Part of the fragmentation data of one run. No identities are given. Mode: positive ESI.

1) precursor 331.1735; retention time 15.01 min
69.0695 (52)
109.1015 (45)
161.0578 (66)
175.0751 (52)
187.0738 (50)
201.0911 (41)
229.1222 (54)
239.1067 (100)
295.1678 (54)
313.1795 (44)

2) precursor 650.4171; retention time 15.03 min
175.0778 (6)
179.1060 (7)
201.0867 (6)
207.0928 (5)
229.1233 (6)
243.1369 (9)
299.2008 (94)
300.2039 (20)
317.2128 (100)
318.2172 (18)

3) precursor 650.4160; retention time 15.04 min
137.0585 (5)
175.0753 (7)
207.1059 (8)
243.1338 (16)
261.1454 (7)
299.1995 (85)
300.2054 (24)
317.2114 (100)
318.2123 (28)
334.2366 (5)

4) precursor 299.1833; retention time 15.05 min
81.0681 (30)
95.0862 (25)
149.0612 (33)
161.0589 (54)
161.0924 (33)
187.0750 (44)
189.0893 (100)
201.0921 (29)
215.1021 (33)
243.1381 (66)

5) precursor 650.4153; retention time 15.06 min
175.0769 (8)
189.0891 (6)
207.1042 (4)
243.1380 (11)
299.1997 (99)
300.2034 (19)
317.2104 (100)
318.2102 (28)

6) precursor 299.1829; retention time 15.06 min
69.0695 (26)
81.0700 (40)
149.0615 (35)
161.0602 (65)
161.0931 (29)
187.0746 (36)
189.0913 (100)
201.0912 (29)
217.1218 (26)
243.1373 (64)

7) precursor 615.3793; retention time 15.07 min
109.1010 (8)
137.0603 (6)
189.0917 (27)
203.1082 (7)
243.1388 (15)
257.1528 (6)
299.2021 (100)
300.2025 (20)
315.1975 (9)
317.2090 (11)

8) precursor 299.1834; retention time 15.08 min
69.0702 (36)
81.0696 (31)
149.0609 (38)
161.0597 (77)
161.0945 (39)
187.0756 (36)
189.0916 (100)
215.1036 (30)
243.1362 (90)
257.1512 (29)

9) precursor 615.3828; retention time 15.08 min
137.0614 (7)
175.0768 (7)
189.0915 (29)
203.1073 (7)
243.1378 (13)
257.1547 (11)
299.2013 (100)
300.2038 (23)
315.1974 (17)
317.2126 (10)

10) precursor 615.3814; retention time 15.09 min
175.0751 (8)
189.0915 (27)
191.1055 (8)
203.1052 (8)
243.1370 (11)
257.1546 (10)
299.1997 (100)
300.2017 (21)
315.1911 (10)
317.2131 (10)

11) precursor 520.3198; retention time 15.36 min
86.0930 (4)
104.1072 (48)
184.0748 (100)
185.0751 (9)
297.1370 (5)
337.2702 (5)
503.3148 (5)

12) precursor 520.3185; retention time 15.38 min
104.1070 (86)
105.1183 (5)
184.0741 (100)
185.0739 (11)
297.1132 (4)
502.3407 (4)

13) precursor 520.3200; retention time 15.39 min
86.0951 (12)
104.1066 (81)
105.1090 (10)
184.0741 (100)
258.1156 (6)
453.3637 (4)
502.3298 (6)

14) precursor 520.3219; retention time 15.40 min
86.0970 (5)
104.1061 (73)
105.1102 (6)
184.0737 (100)
185.0710 (8)
502.3423 (7)

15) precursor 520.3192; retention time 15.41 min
86.1029 (6)
104.1073 (66)
105.1104 (7)
184.0727 (100)
185.0717 (7)
258.1038 (4)
337.2700 (6)
502.3245 (6)

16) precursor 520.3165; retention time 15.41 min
86.0945 (6)
104.1069 (76)
105.1102 (10)
184.0730 (100)
185.0715 (6)
502.3166 (6)

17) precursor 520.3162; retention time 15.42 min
86.0968 (11)
104.1068 (86)
105.1102 (4)
184.0732 (100)
185.0799 (5)
258.1170 (5)
337.2883 (5)

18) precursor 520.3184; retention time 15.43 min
86.0965 (6)
104.1069 (77)
184.0730 (100)
185.0762 (6)
502.3236 (7)

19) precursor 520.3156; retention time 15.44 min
86.0949 (8)
104.1076 (71)
184.0733 (100)
185.0773 (9)
502.3223 (6)

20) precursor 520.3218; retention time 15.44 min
86.0986 (11)
104.1078 (85)
124.9990 (6)
184.0719 (100)
185.0805 (9)
300.1902 (4)
502.3300 (11)

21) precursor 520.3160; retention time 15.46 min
86.0949 (8)
104.1074 (79)
105.1089 (5)
184.0726 (100)
185.0771 (16)
502.3332 (6)
503.3123 (5)

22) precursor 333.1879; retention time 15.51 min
69.0694 (21)
159.0800 (23)
187.0720 (28)
205.0848 (100)
206.1046 (15)
223.0948 (64)
245.1194 (20)
285.1853 (29)
297.1865 (17)
315.1918 (41)

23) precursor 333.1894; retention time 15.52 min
69.0702 (28)
173.0590 (26)
187.0735 (29)
191.0696 (12)
205.0846 (100)
221.0768 (13)
223.0979 (50)
269.1903 (15)
285.1866 (32)
315.1911 (37)

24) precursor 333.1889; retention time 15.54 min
69.0698 (32)
159.0767 (34)
187.0742 (36)
188.0802 (14)
205.0848 (100)
206.0878 (14)
223.0964 (81)
224.0959 (18)
285.1824 (44)
315.1945 (18)

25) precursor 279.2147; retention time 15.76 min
67.0532 (54)
69.0678 (7)
79.0541 (13)
81.0688 (100)
93.0739 (6)
95.0856 (70)
97.1042 (6)
107.0824 (7)
109.1043 (16)
123.1176 (10)

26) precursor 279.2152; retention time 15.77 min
67.0540 (80)
69.0683 (9)
79.0536 (13)
81.0697 (100)
82.0714 (10)
93.0680 (12)
95.0851 (95)
96.0875 (12)
109.1012 (25)
123.1146 (9)

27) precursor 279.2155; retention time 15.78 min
67.0549 (74)
79.0546 (12)
81.0692 (100)
82.0735 (8)
83.0863 (12)
93.0707 (15)
95.0856 (87)
107.0830 (11)
109.1015 (23)
121.1001 (8)

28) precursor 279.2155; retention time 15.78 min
67.0546 (75)
69.0707 (8)
81.0700 (100)
82.0743 (10)
93.0690 (12)
95.0853 (79)
96.0879 (8)
107.0851 (7)
109.1011 (20)
123.1153 (8)

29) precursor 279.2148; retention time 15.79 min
67.0536 (79)
68.0582 (16)
79.0547 (15)
81.0705 (100)
82.0714 (11)
93.0684 (17)
95.0854 (98)
109.1018 (35)
121.1003 (17)
123.1189 (11)

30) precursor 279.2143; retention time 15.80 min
67.0541 (80)
68.0593 (9)
69.0679 (9)
79.0533 (17)
81.0699 (100)
93.0710 (12)
95.0850 (71)
96.0876 (11)
107.0847 (9)
109.1017 (24)

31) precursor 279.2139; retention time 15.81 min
67.0537 (90)
69.0699 (7)
79.0521 (9)
81.0696 (100)
82.0740 (10)
95.0855 (76)
107.0862 (10)
109.1018 (16)
123.1186 (13)
135.1190 (14)

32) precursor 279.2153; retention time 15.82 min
67.0538 (69)
79.0539 (8)
81.0698 (100)
93.0681 (9)
95.0842 (58)
96.0881 (7)
109.1026 (18)
121.0992 (8)
123.1173 (8)
135.1169 (8)

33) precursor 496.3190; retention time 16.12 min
86.0914 (7)
104.1074 (53)
149.1106 (5)
184.0732 (100)
185.0715 (9)
479.3190 (5)

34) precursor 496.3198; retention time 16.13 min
86.0974 (5)
104.1070 (87)
105.1101 (6)
124.9972 (6)
184.0744 (100)
185.0779 (10)
258.1103 (5)
478.3407 (9)

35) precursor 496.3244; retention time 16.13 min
104.1076 (49)
105.1062 (4)
125.0006 (6)
184.0739 (100)
185.0881 (4)
478.3289 (5)

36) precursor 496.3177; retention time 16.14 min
104.1072 (52)
105.1097 (7)
125.0191 (4)
184.0734 (100)
185.0747 (8)
258.1074 (5)
478.3039 (5)

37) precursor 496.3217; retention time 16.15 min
104.1072 (60)
105.1142 (4)
184.0737 (100)
185.0775 (12)
478.3452 (5)

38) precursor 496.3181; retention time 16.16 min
86.0962 (5)
104.1069 (68)
184.0728 (100)
185.0839 (4)
258.1131 (6)
478.3236 (7)

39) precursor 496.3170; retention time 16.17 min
86.0963 (5)
104.1079 (50)
105.1118 (5)
184.0743 (100)
313.2610 (5)
478.3279 (6)

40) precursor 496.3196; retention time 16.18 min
86.0958 (4)
104.1077 (66)
184.0747 (100)
185.0763 (9)
313.2895 (4)
478.3252 (5)

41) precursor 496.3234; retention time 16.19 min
86.0936 (5)
104.1065 (62)
105.1079 (5)
184.0729 (100)
185.0805 (10)
478.3233 (4)
479.3226 (6)

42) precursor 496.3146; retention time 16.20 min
86.0988 (7)
104.1067 (94)
105.1107 (5)
184.0736 (100)
185.0747 (5)
258.1074 (5)
478.3224 (4)

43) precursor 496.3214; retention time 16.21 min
86.0984 (5)
104.1074 (68)
105.1096 (5)
124.9983 (6)
184.0721 (100)
258.1017 (8)
478.3315 (6)
479.3291 (6)

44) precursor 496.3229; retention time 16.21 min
86.0966 (5)
104.1066 (69)
184.0736 (100)
185.0753 (8)
313.2697 (5)
478.3337 (5)
479.3234 (5)

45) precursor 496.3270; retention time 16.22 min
86.0949 (6)
104.1074 (99)
105.1129 (8)
184.0754 (100)
185.0772 (6)
186.0778 (6)
258.1113 (5)
478.3197 (9)

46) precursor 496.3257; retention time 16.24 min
104.1074 (76)
105.1113 (7)
184.0736 (100)
185.0749 (5)
258.1039 (6)
313.2720 (6)
478.3249 (7)

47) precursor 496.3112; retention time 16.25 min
86.0977 (5)
104.1076 (99)
105.1114 (4)
184.0741 (100)
185.0763 (10)
258.1087 (5)
313.2728 (5)
419.2554 (5)
478.3327 (9)
481.3462 (4)

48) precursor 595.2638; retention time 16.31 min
98.9917 (6)
107.0847 (5)
155.0108 (13)
161.1286 (6)
261.2199 (11)
317.0501 (7)
318.2572 (5)
335.0739 (11)
335.2583 (100)
336.2638 (17)

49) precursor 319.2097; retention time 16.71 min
137.0593 (33)
157.0635 (21)
171.0811 (22)
177.0905 (100)
189.0900 (26)
191.1055 (42)
203.1034 (18)
231.1371 (20)
245.1527 (56)
301.2155 (25)

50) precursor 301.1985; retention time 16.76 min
69.0691 (21)
137.0604 (22)
159.0823 (32)
177.0918 (100)
189.0918 (23)
191.1081 (27)
203.1076 (20)
227.1407 (20)
231.1366 (31)
245.1522 (56)

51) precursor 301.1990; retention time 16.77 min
159.0796 (40)
177.0912 (100)
189.0909 (20)
191.1084 (31)
203.1073 (22)
213.1264 (19)
227.1416 (19)
231.1405 (22)
245.1522 (55)
259.1717 (23)

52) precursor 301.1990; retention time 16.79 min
69.0693 (22)
159.0812 (41)
177.0910 (100)
189.0904 (25)
191.1070 (28)
203.1070 (24)
217.1228 (20)
227.1410 (23)
231.1389 (29)
245.1546 (53)

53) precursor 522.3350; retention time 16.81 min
86.0964 (12)
104.1068 (82)
105.0956 (6)
184.0725 (100)
185.0763 (14)
185.9578 (6)
233.1533 (7)
337.1641 (6)
504.3368 (11)

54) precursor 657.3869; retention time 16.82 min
339.1931 (100)
340.1973 (29)
341.2076 (42)
342.2285 (4)
359.2216 (4)
497.3202 (5)
497.8063 (6)
497.9105 (4)

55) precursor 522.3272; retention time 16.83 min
86.0966 (6)
104.1068 (62)
184.0724 (100)
185.0738 (7)
261.2071 (4)
355.1832 (4)

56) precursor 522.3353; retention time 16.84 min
104.1079 (100)
125.0033 (4)
145.0986 (5)
166.1018 (5)
177.0796 (4)
184.0768 (74)
185.0751 (11)
243.1753 (4)
339.2846 (4)
504.3462 (8)

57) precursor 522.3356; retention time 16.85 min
104.1068 (97)
149.0263 (7)
184.0732 (100)
185.0759 (11)
258.1192 (8)
339.2866 (9)
503.3515 (6)
504.3475 (9)
505.3634 (8)
520.3979 (6)

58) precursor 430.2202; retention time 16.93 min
93.0666 (10)
103.0542 (5)
121.0650 (100)
122.0656 (8)
149.1312 (4)
310.1794 (41)
310.2625 (6)
311.1772 (17)
312.1857 (5)
336.1849 (5)

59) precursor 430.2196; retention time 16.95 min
121.0642 (100)
122.0674 (6)
310.1782 (50)
311.1808 (9)

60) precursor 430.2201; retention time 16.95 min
121.0649 (100)
122.0693 (7)
310.1802 (39)
311.1805 (7)

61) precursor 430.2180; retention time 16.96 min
93.0697 (4)
121.0647 (100)
122.0716 (11)
310.1801 (38)
311.1779 (19)

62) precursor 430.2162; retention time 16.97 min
93.0703 (8)
121.0648 (100)
122.0685 (11)
163.1485 (5)
310.1804 (58)
311.1794 (16)

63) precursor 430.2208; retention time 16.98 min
103.0546 (5)
121.0645 (100)
122.0678 (14)
173.0970 (4)
310.1800 (57)
311.1825 (9)

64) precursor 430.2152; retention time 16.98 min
93.0663 (4)
111.1339 (4)
121.0648 (100)
122.0678 (10)
271.1347 (5)
310.1765 (59)
311.1735 (8)
323.1945 (4)

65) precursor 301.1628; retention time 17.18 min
161.0979 (32)
175.1034 (31)
201.1071 (32)
201.1442 (38)
215.1053 (66)
229.1241 (100)
230.1184 (30)
244.1035 (61)
245.1672 (28)
285.1814 (39)

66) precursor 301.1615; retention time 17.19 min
227.1048 (35)
229.1225 (100)
241.1304 (16)
243.0963 (32)
243.1351 (19)
244.1141 (30)
245.1275 (23)
255.1783 (20)
283.1682 (19)
285.1818 (42)

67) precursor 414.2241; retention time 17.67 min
121.0662 (100)
177.0645 (27)
294.1868 (66)
295.2124 (34)

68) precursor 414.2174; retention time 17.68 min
121.0669 (40)
165.0956 (30)
294.1825 (100)

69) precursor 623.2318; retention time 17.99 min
151.0835 (62)
177.0970 (100)
241.1204 (64)
288.0981 (60)
297.1837 (80)
299.1795 (60)
315.2000 (73)
605.2273 (86)
606.2422 (85)

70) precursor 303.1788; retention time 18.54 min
81.0694 (9)
109.1009 (8)
145.0648 (25)
159.0778 (11)
163.0750 (25)
173.0551 (11)
177.0499 (9)
177.0961 (17)
191.0712 (100)
192.0765 (24)

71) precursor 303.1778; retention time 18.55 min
69.0682 (11)
145.0647 (19)
159.0834 (9)
163.0730 (15)
173.0614 (11)
174.0639 (8)
177.0534 (8)
177.0920 (13)
191.0699 (100)
192.0771 (10)

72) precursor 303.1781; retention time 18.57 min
109.1000 (9)
137.0581 (7)
145.0632 (24)
163.0757 (19)
173.0573 (13)
174.0588 (8)
177.0879 (15)
191.0705 (100)
192.0710 (22)
205.0857 (13)

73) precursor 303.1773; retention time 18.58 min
69.0681 (8)
145.0617 (17)
151.0382 (7)
163.0756 (22)
173.0561 (16)
174.0679 (7)
177.0915 (8)
191.0695 (100)
192.0736 (18)
205.0842 (14)

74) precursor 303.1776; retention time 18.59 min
145.0644 (24)
151.0446 (7)
159.0840 (6)
163.0758 (15)
173.0562 (9)
177.0593 (11)
177.0902 (8)
191.0712 (100)
192.0752 (22)
205.0809 (9)

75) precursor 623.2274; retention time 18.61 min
177.1020 (35)
290.1430 (21)
299.1959 (83)
300.2527 (31)
573.3093 (21)
605.2476 (100)
606.2442 (68)
606.3260 (23)
607.2518 (20)
608.4002 (21)

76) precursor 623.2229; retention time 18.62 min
297.1822 (16)
299.1957 (37)
535.3387 (16)
545.2039 (35)
573.2000 (17)
574.2086 (19)
587.4233 (14)
605.2351 (100)
606.2303 (55)

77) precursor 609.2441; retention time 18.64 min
179.1293 (57)
199.1460 (65)
317.2630 (60)
591.2549 (63)
591.3568 (57)
591.4321 (100)

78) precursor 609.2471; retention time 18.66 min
155.0650 (85)
291.2227 (55)
297.2298 (66)
487.1905 (55)
591.2509 (100)
591.4371 (84)

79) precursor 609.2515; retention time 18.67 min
147.1446 (77)
185.1321 (75)
313.2030 (77)
519.2410 (89)
539.3750 (82)
591.2366 (100)
591.4060 (77)

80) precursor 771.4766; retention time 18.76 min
61.0382 (5)
211.1735 (6)
591.4420 (6)
609.4518 (100)
609.6650 (7)
610.4504 (34)
611.4586 (9)
621.4531 (6)
735.4831 (6)
753.4692 (8)

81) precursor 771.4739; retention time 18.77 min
405.2776 (4)
489.4048 (6)
513.3574 (7)
527.3679 (5)
591.4409 (5)
609.4541 (100)
610.4529 (32)
611.4045 (8)
611.4729 (6)
753.4793 (6)

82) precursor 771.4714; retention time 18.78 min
257.1981 (6)
271.2410 (5)
289.1876 (5)
295.2188 (5)
529.4062 (5)
604.4484 (5)
609.4483 (100)
610.4553 (37)
611.4666 (8)
612.4703 (6)

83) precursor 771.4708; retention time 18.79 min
97.1177 (5)
127.0498 (6)
592.4099 (5)
609.4446 (100)
609.6484 (6)
609.7477 (6)
610.4659 (44)
611.4802 (13)
671.4930 (6)
754.4937 (6)

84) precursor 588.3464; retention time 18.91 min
241.1196 (50)
570.3099 (90)
570.3587 (100)
571.3643 (62)

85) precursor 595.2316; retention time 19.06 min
283.1610 (100)
311.1622 (96)

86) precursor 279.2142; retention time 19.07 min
67.0541 (100)
81.0694 (95)
93.0698 (12)
95.0851 (89)
105.0686 (10)
107.0899 (8)
109.1000 (40)
121.1013 (10)
123.1159 (29)
137.1304 (11)

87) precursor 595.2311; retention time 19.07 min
253.1501 (92)
513.3766 (72)
536.2203 (100)
538.6412 (73)

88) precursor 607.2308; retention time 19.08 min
97.1095 (88)
257.1119 (85)
299.1934 (100)
301.2294 (73)
463.2352 (76)

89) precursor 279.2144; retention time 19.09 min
67.0546 (67)
69.0686 (6)
79.0523 (9)
81.0693 (100)
93.0702 (16)
95.0853 (71)
109.1018 (32)
110.1055 (7)
123.1190 (15)
137.1289 (6)

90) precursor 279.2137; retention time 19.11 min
67.0533 (88)
69.0683 (9)
79.0538 (12)
81.0695 (100)
93.0703 (8)
95.0858 (71)
107.0852 (10)
109.1017 (42)
123.1124 (23)
137.1325 (8)

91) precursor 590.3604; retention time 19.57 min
177.0911 (35)
237.1129 (21)
253.1219 (24)
299.1931 (24)
335.2683 (23)
504.2758 (29)
522.9337 (26)
554.3563 (35)
572.3722 (100)
573.3710 (36)

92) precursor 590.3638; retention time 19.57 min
484.2889 (21)
520.9578 (22)
539.3862 (20)
555.3649 (31)
572.3697 (100)
573.3594 (39)

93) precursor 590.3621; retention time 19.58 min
177.0877 (35)
255.1401 (22)
335.2435 (20)
414.2475 (18)
555.3528 (19)
572.3578 (100)
573.3669 (32)

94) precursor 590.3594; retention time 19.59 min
44.9244 (15)
192.1280 (22)
199.1098 (17)
229.1161 (19)
230.1167 (16)
505.2264 (18)
553.3599 (15)
554.3824 (22)
572.3698 (100)
573.3748 (29)

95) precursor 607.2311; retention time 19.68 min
177.0964 (47)
205.0783 (33)
275.1771 (39)
277.1775 (43)
299.2013 (52)
394.8024 (35)
547.2208 (100)
548.2451 (35)
549.2275 (46)
579.2700 (64)

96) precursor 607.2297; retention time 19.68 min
123.1207 (24)
177.0899 (26)
229.1100 (22)
259.1673 (26)
275.1502 (47)
299.2018 (62)
317.2069 (25)
547.2275 (100)
548.2263 (39)
605.5162 (23)

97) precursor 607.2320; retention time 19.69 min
175.0795 (21)
177.0911 (19)
191.1100 (14)
199.1505 (14)
273.1797 (16)
275.1536 (18)
299.1925 (22)
300.2001 (18)
547.2338 (100)
548.2482 (19)

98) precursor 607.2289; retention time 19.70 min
149.1370 (40)
151.1028 (43)
177.0887 (77)
299.1993 (35)
336.7859 (40)
539.1090 (45)
547.2328 (100)
548.2277 (75)
549.2455 (37)
579.2604 (36)

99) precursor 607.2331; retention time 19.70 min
92.0611 (15)
149.1303 (14)
177.0902 (18)
259.1257 (15)
273.1346 (15)
275.1457 (20)
313.1731 (17)
317.2017 (14)
547.2361 (100)
548.2331 (62)

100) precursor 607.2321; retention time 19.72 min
267.1118 (12)
314.2265 (12)
353.1599 (11)
547.2306 (100)
548.2344 (68)
579.2888 (26)
589.3038 (14)

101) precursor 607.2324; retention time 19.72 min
173.1564 (13)
177.0883 (14)
259.1734 (14)
299.1903 (16)
315.1925 (13)
547.2392 (100)
547.3798 (13)
548.2296 (42)
548.3123 (15)
589.2248 (13)

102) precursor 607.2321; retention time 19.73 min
287.1415 (21)
288.1787 (17)
299.1847 (24)
313.1632 (18)
335.2110 (17)
462.3219 (18)
530.2994 (21)
530.5895 (19)
547.2254 (100)
548.2391 (39)

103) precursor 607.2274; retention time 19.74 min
175.0753 (10)
177.1660 (10)
203.1135 (13)
242.1460 (13)
261.1469 (10)
313.1666 (10)
547.2408 (100)
548.2468 (27)
558.4692 (10)
579.2610 (13)

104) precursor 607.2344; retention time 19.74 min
177.0925 (22)
222.1736 (18)
275.1711 (26)
299.1987 (37)
314.2724 (18)
509.3441 (18)
547.2330 (100)
548.2449 (53)
549.2133 (18)
579.2612 (20)

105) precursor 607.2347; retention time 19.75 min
299.1894 (14)
431.1772 (17)
547.2354 (100)
548.2462 (42)
581.6780 (16)
590.3007 (14)

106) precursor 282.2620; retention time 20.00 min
69.0696 (100)
71.0852 (33)
81.0713 (35)
83.0853 (88)
93.0672 (39)
95.0852 (30)
97.0636 (33)
97.1013 (69)
100.0759 (61)
107.0858 (28)

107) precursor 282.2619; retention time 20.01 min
69.0695 (100)
71.0849 (30)
81.0696 (28)
83.0852 (68)
95.0861 (31)
97.0633 (22)
97.1005 (63)
100.0742 (26)
107.0839 (23)
114.0900 (33)

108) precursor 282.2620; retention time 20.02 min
69.0703 (100)
71.0849 (41)
83.0852 (90)
93.0705 (31)
95.0849 (38)
97.0653 (38)
97.1000 (82)
100.0761 (43)
111.0801 (26)
121.0999 (30)

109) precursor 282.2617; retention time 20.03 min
69.0701 (98)
71.0867 (29)
83.0854 (100)
95.0870 (34)
97.1007 (89)
100.0764 (45)
107.0854 (29)
111.1148 (35)
114.0917 (29)
121.1004 (34)

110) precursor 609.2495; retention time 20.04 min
281.1701 (30)
282.2881 (53)
291.1416 (39)
299.2127 (32)
531.2149 (38)
550.2648 (30)
591.2526 (100)

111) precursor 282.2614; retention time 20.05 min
69.0698 (100)
71.0863 (25)
83.0845 (87)
85.0999 (24)
86.0615 (23)
93.0703 (24)
95.0859 (30)
97.1019 (64)
114.0913 (32)
121.0999 (22)

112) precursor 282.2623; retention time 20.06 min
69.0698 (100)
81.0703 (23)
83.0850 (68)
95.0847 (33)
97.0657 (22)
97.1016 (63)
100.0755 (31)
109.1013 (19)
114.0915 (29)
121.1023 (24)

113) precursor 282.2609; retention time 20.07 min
69.0689 (100)
71.0852 (28)
81.0685 (39)
83.0858 (89)
86.0590 (27)
95.0864 (32)
97.0634 (27)
97.1022 (55)
100.0765 (41)
114.0900 (46)

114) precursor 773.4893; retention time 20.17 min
184.0719 (6)
259.2049 (19)
333.2417 (18)
335.2558 (40)
336.2602 (8)
593.4682 (9)
611.4624 (100)
612.4691 (33)
754.5291 (7)
755.5233 (9)

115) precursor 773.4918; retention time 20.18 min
93.0680 (5)
259.2031 (24)
260.2047 (5)
333.2434 (19)
335.2576 (37)
335.3291 (6)
336.2571 (8)
593.4514 (6)
611.4604 (100)
612.4736 (36)

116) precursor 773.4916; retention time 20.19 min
147.1178 (8)
241.1874 (9)
259.2060 (29)
333.2387 (23)
335.2543 (38)
336.2557 (8)
593.4568 (13)
611.4666 (100)
612.4760 (40)
613.4739 (12)

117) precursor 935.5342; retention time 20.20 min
335.2578 (26)
611.4645 (100)
612.4663 (32)
613.4476 (10)
653.4694 (11)
737.4777 (12)
755.5028 (15)
756.5127 (10)
773.5164 (18)
774.5161 (12)

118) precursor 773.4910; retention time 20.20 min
241.1883 (8)
257.1894 (8)
259.2033 (25)
333.2418 (27)
335.2555 (39)
593.4696 (8)
611.4686 (100)
612.4686 (32)
613.4617 (11)
755.5361 (8)

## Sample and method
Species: Eremophila elderi
Mass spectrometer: micrOTOF-Q II
Phylogenetic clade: h12
Setting: eremean
Material: leaf extract
Dataset: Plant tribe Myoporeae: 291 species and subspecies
